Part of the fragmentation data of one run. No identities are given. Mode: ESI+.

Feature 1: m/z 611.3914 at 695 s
m/z 87.0448 = 20; 90.9782 = 14; 158.9660 = 19; 200.9551 = 20; 270.9749 = 9; 282.2863 = 8; 282.3235 = 15; 283.2608 = 9; 310.3119 = 7; 588.3962 = 8; 588.8909 = 6; 611.3922 = 100.

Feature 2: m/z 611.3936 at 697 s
m/z 87.0461 = 11; 90.9779 = 15; 135.0031 = 7; 158.9679 = 8; 200.9557 = 27; 226.9583 = 10; 282.2835 = 9; 282.3169 = 12; 588.8881 = 10; 609.0790 = 8; 611.3948 = 100.

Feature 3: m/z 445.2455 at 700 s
m/z 90.9781 = 17; 107.9695 = 5; 158.9642 = 14; 175.0395 = 11; 199.0759 = 7; 238.9084 = 5; 341.1960 = 8; 399.2386 = 30; 443.3008 = 15; 443.3348 = 13; 445.2452 = 100.

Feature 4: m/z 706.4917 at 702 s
m/z 87.0457 = 3; 90.9766 = 4; 117.0920 = 4; 158.9653 = 13; 186.1274 = 3; 226.9549 = 36; 233.1740 = 4; 342.7287 = 3; 380.2483 = 4; 389.2532 = 3; 409.2696 = 4; 430.9131 = 3; 438.2985 = 6; 447.2954 = 5; 467.3097 = 3; 467.8149 = 4; 525.3544 = 4; 554.3862 = 4; 563.3801 = 6; 583.3865 = 3; 679.4594 = 4; 680.4760 = 3; 686.8168 = 5; 687.1461 = 4; 687.4943 = 3; 704.4738 = 15; 704.9765 = 12; 706.4919 = 100.

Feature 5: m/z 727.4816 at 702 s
m/z 87.0448 = 12; 90.9775 = 5; 216.9235 = 6; 226.9558 = 10; 685.4522 = 5; 704.4727 = 4; 705.4665 = 6; 705.8088 = 7; 706.1540 = 26; 706.4899 = 26; 706.8301 = 16; 707.1593 = 4; 707.4936 = 4; 724.8211 = 71; 725.1557 = 100; 725.3523 = 4; 725.4885 = 59; 725.6360 = 3; 725.8201 = 31; 727.4821 = 53.

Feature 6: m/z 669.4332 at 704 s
m/z 87.0453 = 11; 90.9778 = 15; 158.9670 = 25; 226.9542 = 45; 227.9603 = 7; 646.4329 = 5; 646.9377 = 6; 666.7792 = 13; 667.1143 = 29; 667.4506 = 15; 667.7933 = 13; 669.4327 = 100.

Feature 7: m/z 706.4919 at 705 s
m/z 90.9779 = 5; 99.0792 = 2; 117.0923 = 4; 157.1063 = 4; 158.9659 = 7; 175.1348 = 4; 226.9530 = 23; 294.9398 = 2; 362.9242 = 2; 380.2509 = 3; 380.7552 = 3; 389.2554 = 6; 409.2667 = 3; 438.2923 = 7; 438.7933 = 3; 447.2954 = 4; 467.3134 = 6; 496.3320 = 5; 496.8370 = 3; 505.3418 = 3; 563.3873 = 3; 621.4251 = 4; 622.4224 = 3; 679.4768 = 4; 687.1473 = 3; 704.4752 = 7; 704.9739 = 6; 706.4906 = 100.

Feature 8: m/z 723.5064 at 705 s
m/z 87.0451 = 100; 90.9766 = 31; 117.0956 = 16; 145.0887 = 22; 157.1219 = 15; 158.9670 = 54; 203.1282 = 20; 226.9548 = 96; 261.1726 = 36; 341.1949 = 25; 417.2462 = 21; 533.3349 = 19; 647.4704 = 16; 705.8129 = 17; 706.1627 = 38; 706.4915 = 51; 707.4758 = 24; 709.4972 = 38; 710.1633 = 16; 720.4769 = 16; 720.8253 = 27; 721.1597 = 36; 721.4978 = 33.

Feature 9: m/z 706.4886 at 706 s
m/z 87.0445 = 3; 90.9775 = 2; 99.0791 = 2; 117.0927 = 4; 158.9646 = 5; 175.1351 = 3; 226.9541 = 17; 227.9555 = 2; 313.2031 = 2; 362.9322 = 2; 389.2534 = 3; 409.2683 = 4; 438.2909 = 4; 438.7964 = 2; 447.2968 = 4; 467.3112 = 3; 496.3389 = 2; 505.3394 = 3; 525.3504 = 3; 525.8581 = 2; 554.3735 = 3; 563.3828 = 2; 621.4180 = 2; 669.4402 = 2; 679.4723 = 3; 704.4744 = 5; 704.9751 = 4; 706.4891 = 100.

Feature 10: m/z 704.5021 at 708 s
m/z 87.0441 = 4; 90.9776 = 7; 117.0908 = 7; 158.9668 = 32; 175.1327 = 7; 226.9539 = 100; 233.1760 = 8; 313.2021 = 6; 342.2247 = 5; 351.2278 = 4; 362.9285 = 15; 380.2504 = 6; 389.2539 = 6; 409.2723 = 6; 409.7725 = 4; 438.2910 = 10; 447.2959 = 10; 467.3102 = 9; 467.8126 = 6; 496.3323 = 6; 505.3411 = 3; 525.3577 = 11; 525.8565 = 3; 612.9156 = 3; 621.4233 = 5; 622.4241 = 6; 669.4225 = 3; 679.4664 = 5.

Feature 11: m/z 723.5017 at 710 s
m/z 87.0448 = 100; 145.0867 = 20; 158.9655 = 23; 200.1234 = 38; 203.1300 = 44; 226.9510 = 25; 229.1426 = 33; 475.2860 = 17; 533.3285 = 22; 539.3566 = 15; 591.3719 = 22; 597.3921 = 23; 690.4595 = 17; 706.1587 = 54; 706.4852 = 37; 709.4832 = 40; 709.8215 = 64; 710.1353 = 20; 720.4919 = 17; 721.4883 = 26.

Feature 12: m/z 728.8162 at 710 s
m/z 87.0457 = 2; 158.9648 = 3; 226.9566 = 6; 705.4705 = 4; 706.1522 = 22; 706.4904 = 27; 706.8201 = 21; 707.1589 = 11; 707.4822 = 4; 709.4832 = 2; 709.8181 = 5; 710.1554 = 5; 724.8182 = 10; 725.0067 = 2; 725.1543 = 100; 725.3606 = 3; 725.4873 = 93; 725.8215 = 57; 726.0310 = 2; 726.1544 = 15; 726.4961 = 8; 726.8448 = 3.

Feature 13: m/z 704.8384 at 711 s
m/z 90.9782 = 8; 117.0922 = 6; 157.1048 = 6; 158.9650 = 27; 186.1256 = 4; 226.9214 = 4; 226.9541 = 100; 227.9545 = 4; 294.9417 = 6; 351.2256 = 6; 362.9274 = 11; 380.7538 = 4; 389.2549 = 8; 409.2715 = 10; 409.7749 = 4; 430.9184 = 5; 438.2911 = 13; 438.7939 = 5; 447.2966 = 8; 467.3143 = 7; 467.8156 = 4; 496.3341 = 12; 505.3349 = 9; 525.8620 = 4; 554.3815 = 4; 563.3808 = 6; 621.4205 = 9; 679.4621 = 10.

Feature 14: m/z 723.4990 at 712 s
m/z 87.0450 = 100; 90.9775 = 20; 158.9653 = 20; 175.1327 = 16; 200.1249 = 14; 203.1298 = 45; 226.9518 = 53; 243.9431 = 15; 258.1658 = 14; 341.2012 = 16; 475.2842 = 15; 510.8366 = 14; 684.9574 = 15; 704.9897 = 17; 706.1557 = 51; 706.4791 = 27; 706.8222 = 21; 709.4744 = 41; 709.8206 = 34; 710.1481 = 29; 710.4909 = 15; 720.4662 = 14; 721.1561 = 20; 721.4682 = 14.

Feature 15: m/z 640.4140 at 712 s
m/z 87.0432 = 7; 90.9780 = 9; 298.9748 = 7; 310.3135 = 5; 327.3352 = 6; 617.4142 = 12; 617.9056 = 5; 637.4144 = 5; 640.4146 = 100.

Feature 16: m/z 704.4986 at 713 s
m/z 90.9781 = 9; 117.0912 = 11; 158.9656 = 34; 226.9535 = 100; 227.9576 = 7; 233.1788 = 5; 294.9418 = 8; 322.2068 = 5; 362.9286 = 13; 380.2504 = 6; 389.2534 = 6; 409.2711 = 10; 430.9200 = 5; 438.2919 = 11; 438.7937 = 5; 447.2956 = 11; 467.3082 = 10; 467.8078 = 4; 496.3315 = 6; 505.3339 = 7; 525.3580 = 7; 525.8572 = 4; 554.8730 = 4; 563.3802 = 6; 583.8925 = 5; 621.4288 = 5; 622.4257 = 6; 679.4570 = 7.

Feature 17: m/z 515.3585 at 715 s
m/z 90.9771 = 6; 107.9667 = 11; 158.9662 = 16; 175.0371 = 19; 176.0675 = 4; 226.9510 = 9; 469.3192 = 7; 515.3571 = 100.

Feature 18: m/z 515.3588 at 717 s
m/z 90.9785 = 11; 107.9674 = 7; 158.9661 = 17; 175.0363 = 11; 176.0674 = 8; 226.9526 = 13; 243.9416 = 6; 469.3223 = 8; 515.3581 = 100.

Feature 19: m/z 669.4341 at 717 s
m/z 87.0457 = 15; 90.9777 = 9; 158.9663 = 34; 226.9534 = 70; 666.7666 = 20; 667.1090 = 22; 667.4534 = 15; 669.4353 = 100.

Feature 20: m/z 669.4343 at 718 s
m/z 87.0445 = 9; 90.9775 = 14; 158.9668 = 42; 226.9526 = 62; 646.9482 = 5; 666.7747 = 18; 667.1093 = 18; 667.4427 = 16; 667.7841 = 10; 669.4362 = 100.

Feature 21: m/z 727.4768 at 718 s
m/z 87.0434 = 5; 158.9654 = 2; 216.9256 = 4; 226.9543 = 9; 252.8790 = 2; 320.8620 = 3; 685.4420 = 3; 705.4719 = 2; 705.8077 = 4; 706.1592 = 23; 706.4855 = 24; 706.8204 = 9; 707.1567 = 4; 709.4907 = 2; 724.8224 = 85; 725.0775 = 4; 725.1523 = 100; 725.3987 = 2; 725.4926 = 78; 725.5919 = 3; 725.8318 = 46; 727.4769 = 37.

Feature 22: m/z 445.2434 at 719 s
m/z 90.9787 = 19; 107.9675 = 11; 158.9660 = 14; 175.0374 = 10; 176.0674 = 6; 226.9540 = 9; 399.2417 = 29; 400.2435 = 8; 443.2954 = 16; 443.3348 = 18; 445.2437 = 100.

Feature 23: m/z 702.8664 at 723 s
m/z 90.9780 = 12; 158.9656 = 25; 226.9531 = 100; 294.9417 = 6; 362.9274 = 14; 409.2652 = 3; 430.9173 = 9; 447.3016 = 3; 496.8371 = 3; 525.8508 = 2; 621.4224 = 3; 669.4352 = 4; 699.4559 = 7; 699.9662 = 7; 700.4634 = 4.

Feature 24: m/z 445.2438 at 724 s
m/z 90.9767 = 10; 107.9687 = 6; 158.9634 = 16; 199.0753 = 8; 226.9548 = 10; 243.9387 = 5; 341.1943 = 12; 399.2379 = 34; 443.2968 = 10; 443.3342 = 19; 445.2419 = 100.

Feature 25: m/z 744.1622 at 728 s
m/z 87.0443 = 26; 99.0828 = 4; 145.0849 = 5; 200.1203 = 6; 200.9522 = 3; 203.1297 = 8; 226.9514 = 11; 229.1490 = 5; 258.1624 = 3; 261.1734 = 4; 327.1965 = 3; 417.2476 = 7; 481.3054 = 3; 533.3510 = 3; 539.3491 = 4; 725.5000 = 14; 725.8322 = 14; 726.1641 = 7; 726.5026 = 5; 728.8325 = 4; 729.1655 = 6; 729.5039 = 6; 741.5043 = 4; 742.0002 = 6; 742.4938 = 6; 744.1654 = 100.

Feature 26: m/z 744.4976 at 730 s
m/z 87.0440 = 11; 90.9777 = 4; 158.9648 = 7; 200.1217 = 4; 200.9532 = 4; 203.1277 = 4; 216.9236 = 5; 218.9198 = 3; 226.9534 = 7; 258.1625 = 4; 261.1709 = 4; 319.2103 = 5; 394.2445 = 3; 475.2986 = 3; 725.4979 = 9; 725.8329 = 18; 726.1674 = 10; 726.5003 = 5; 728.8329 = 4; 741.4962 = 3; 742.5068 = 6; 744.5004 = 100.

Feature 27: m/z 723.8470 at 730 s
m/z 80.9467 = 24; 81.0311 = 29; 87.0454 = 39; 117.0917 = 58; 158.9664 = 76; 175.1338 = 35; 215.1477 = 47; 216.9246 = 40; 226.9512 = 100; 380.2521 = 50; 389.2509 = 29; 409.2693 = 77; 409.7689 = 32; 438.2871 = 44; 438.7930 = 34; 447.2975 = 45; 467.3156 = 50; 467.8144 = 26; 496.3360 = 50; 496.8374 = 26; 505.3317 = 30; 525.3456 = 28; 526.3613 = 32; 554.3726 = 42; 563.3822 = 27; 705.4678 = 24; 720.4374 = 27; 721.4746 = 28.

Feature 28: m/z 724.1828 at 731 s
m/z 87.0461 = 50; 90.9772 = 30; 99.0810 = 18; 115.0745 = 24; 117.0913 = 33; 158.9626 = 29; 203.1328 = 22; 216.9246 = 53; 218.9205 = 23; 226.9534 = 100; 233.1754 = 35; 351.2351 = 18; 380.2492 = 34; 389.2432 = 36; 409.2714 = 25; 409.7730 = 21; 438.2862 = 65; 447.2937 = 22; 467.3094 = 58; 467.8095 = 22; 496.3230 = 26; 496.8359 = 20; 505.3369 = 37; 563.3780 = 20; 621.4191 = 26; 679.4572 = 25; 721.4667 = 26; 722.5114 = 17.

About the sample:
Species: Mus musculus
Mass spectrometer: maXis
Preparation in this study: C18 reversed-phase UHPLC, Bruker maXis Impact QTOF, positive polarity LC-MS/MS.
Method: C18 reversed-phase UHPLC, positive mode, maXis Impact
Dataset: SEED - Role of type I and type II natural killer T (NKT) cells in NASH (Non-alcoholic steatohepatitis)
